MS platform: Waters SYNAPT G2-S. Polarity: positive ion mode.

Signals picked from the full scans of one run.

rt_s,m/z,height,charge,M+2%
362,422.723,2.3e3,-,-
362,85.964,6.6e2,-,-
362,96.010,3.9e2,-,-
362,147.555,3.8e2,-,-
362,237.939,3.3e2,-,-
363,98.513,1.5e3,-,-
363,88.969,8.5e2,-,-
363,126.956,8.5e2,-,-
363,284.894,5.6e2,-,-
363,286.933,5.2e2,-,-
363,209.116,4.3e2,-,-
363,112.957,3.7e2,-,-
363,178.994,3.4e2,-,-
364,463.769,3.1e3,-,-
364,381.125,2.9e2,-,-
365,213.923,6.5e2,-,-
365,186.924,4.1e2,-,-
365,318.865,2.6e2,-,-
366,192.941,5.6e2,-,-
366,70.958,5.3e2,-,-
366,79.018,4.4e2,-,-
366,208.987,3.8e2,-,-
367,309.937,3.8e2,-,-
367,134.942,3.7e2,-,-
367,141.052,3.5e2,-,-
367,218.930,2.7e2,-,-
368,158.155,1.1e3,-,-
368,128.986,6.8e2,-,-
370,235.981,7.2e2,-,-
370,298.042,7.1e2,-,-
370,147.035,5.1e2,-,-
371,209.982,6.2e2,-,-
371,245.566,4.1e2,-,-
371,223.989,3.4e2,-,-
371,152.003,3.1e2,-,-
371,221.018,2.8e2,-,-
371,139.050,2.1e2,-,-
372,228.196,2.4e3,-,-
372,116.003,1.4e3,-,-
372,159.008,6.7e2,-,-
372,312.149,6.5e2,-,-
372,175.148,6.2e2,-,-
372,375.852,5.2e2,-,-
372,193.159,4.9e2,-,-
372,214.090,4.6e2,-,-
372,381.120,4.6e2,-,-
372,360.850,2.7e2,-,-
372,327.073,2.5e2,-,-
372,168.016,2.1e2,-,-
373,110.009,1.6e3,-,-
373,505.335,1.1e3,-,-
373,211.170,5.9e2,-,-
373,111.985,5.1e2,-,-
373,195.002,2.8e2,-,-
374,142.966,1.0e3,-,-
374,353.230,6.9e2,-,-
374,139.018,6.7e2,-,-
374,225.149,4.9e2,-,-
374,232.893,3.0e2,-,-
374,320.899,2.6e2,-,-
374,157.083,2.5e2,-,-
375,116.976,2.3e3,-,-
375,115.965,1.1e3,-,-
375,271.189,9.1e2,-,-
375,137.988,4.8e2,-,-
376,277.141,2.2e3,-,-
376,255.160,1.6e3,-,-
376,286.926,3.9e2,-,-
376,122.965,2.7e2,-,-
377,339.178,1.7e3,-,-
377,82.014,8.4e2,-,-
377,418.881,5.2e2,-,-
377,286.922,4.9e2,-,-
377,86.019,3.5e2,-,-
378,258.943,5.2e2,-,-
378,176.973,4.0e2,-,-
378,199.997,3.8e2,-,-
378,172.153,3.5e2,-,-
378,413.265,2.3e2,-,-
379,290.075,1.0e3,-,-
379,372.166,6.2e2,-,-
379,325.871,5.9e2,-,-
379,226.912,2.2e2,-,-
380,158.962,2.8e3,-,-
380,285.291,2.5e3,-,-
380,86.956,4.3e2,-,-
380,206.917,2.6e2,-,-
381,271.091,1.4e3,-,-
381,130.967,1.0e3,-,-
381,344.875,8.5e2,-,-
381,129.021,4.8e2,-,-
381,437.179,4.1e2,-,-
381,111.010,3.8e2,-,-
381,178.993,3.8e2,-,-
381,180.990,3.6e2,-,-
381,190.988,3.5e2,-,-
381,258.925,2.5e2,-,-
381,309.167,2.4e2,-,-
382,245.079,2.1e3,-,-
382,491.014,1.4e3,-,-
382,275.888,1.1e3,-,-
382,387.927,3.8e2,-,-
382,110.020,3.6e2,-,-
382,89.940,3.5e2,-,-
382,393.210,3.2e2,-,-
382,449.195,3.0e2,-,-
382,437.236,2.5e2,-,-
383,129.952,6.8e2,-,-
383,117.960,4.3e2,-,-
383,433.134,4.0e2,-,-
383,239.967,3.9e2,-,-
383,116.053,3.8e2,-,-
383,309.205,3.7e2,-,-
383,169.978,3.6e2,-,-
383,176.936,2.7e2,-,-
384,172.978,2.0e3,-,-
384,96.961,1.3e3,-,-
384,208.944,7.4e2,-,-
384,466.212,5.8e2,-,-
384,270.917,5.0e2,-,-
384,190.933,3.8e2,-,-
384,250.956,2.8e2,-,-
384,219.898,2.2e2,-,-
385,236.028,1.2e3,-,-
385,175.131,4.7e2,-,-
385,163.941,3.8e2,-,-
385,412.865,3.7e2,-,-
385,304.896,3.3e2,-,-
385,101.985,3.0e2,-,-
387,140.963,5.4e2,-,-
387,501.123,5.0e2,-,-
387,185.024,4.2e2,-,-
387,112.968,4.0e2,-,-
387,230.145,3.5e2,-,-
387,130.018,3.4e2,-,-
387,314.927,3.2e2,-,-
387,177.008,2.8e2,-,-
388,288.291,2.0e3,-,-
388,158.097,7.5e2,-,-
388,451.193,5.5e2,1,-
388,150.014,4.4e2,-,-
389,215.922,5.2e2,-,-
389,234.945,4.1e2,-,-
389,133.064,3.9e2,-,-
389,131.012,3.4e2,-,-
390,266.079,5.5e2,-,-
390,464.174,4.0e2,-,-
390,449.156,3.6e2,-,-
390,364.910,2.9e2,-,-
390,369.084,2.4e2,-,-
391,167.013,2.4e3,-,-
391,111.039,3.2e2,-,-
391,254.572,3.0e2,-,-
391,79.019,2.9e2,-,-
392,323.184,9.3e2,-,-
392,246.936,6.5e2,-,-
392,145.930,5.6e2,-,-
392,184.003,5.2e2,-,-
392,293.897,4.1e2,-,-
392,111.021,3.7e2,-,-
392,144.044,3.6e2,-,-
392,138.993,2.9e2,-,-
392,493.351,2.8e2,-,-
393,146.962,1.7e3,-,-
393,236.951,4.6e2,-,-
393,327.200,3.5e2,-,-
393,431.221,3.2e2,-,-
393,127.990,3.0e2,-,-
393,408.168,2.7e2,-,-
393,396.883,2.6e2,-,-
393,525.290,2.2e2,-,-
394,129.953,5.2e2,-,-
394,360.847,3.9e2,-,-
394,157.084,3.1e2,-,-
395,236.939,2.1e3,-,-
395,463.172,8.5e2,-,-
395,142.967,7.5e2,-,-
395,165.992,6.1e2,-,-
395,381.120,4.1e2,-,-
395,363.864,2.3e2,-,-
395,258.885,2.2e2,-,-
395,156.967,1.9e2,-,-
396,105.954,2.0e3,-,-
396,151.036,8.5e2,-,-
396,137.965,5.6e2,-,-
396,90.526,5.2e2,-,-
396,292.072,4.6e2,-,-
396,176.972,4.2e2,-,-
396,218.929,4.0e2,-,-
396,234.943,2.9e2,-,-
397,186.957,1.7e3,-,-
397,239.965,3.4e2,-,-
397,259.967,3.1e2,-,-
397,87.005,2.8e2,-,-
398,245.567,8.8e2,-,-
398,223.908,5.7e2,-,-
398,141.051,3.7e2,-,-
398,265.903,3.6e2,-,-
398,146.030,3.1e2,-,-
398,216.923,2.0e2,-,-
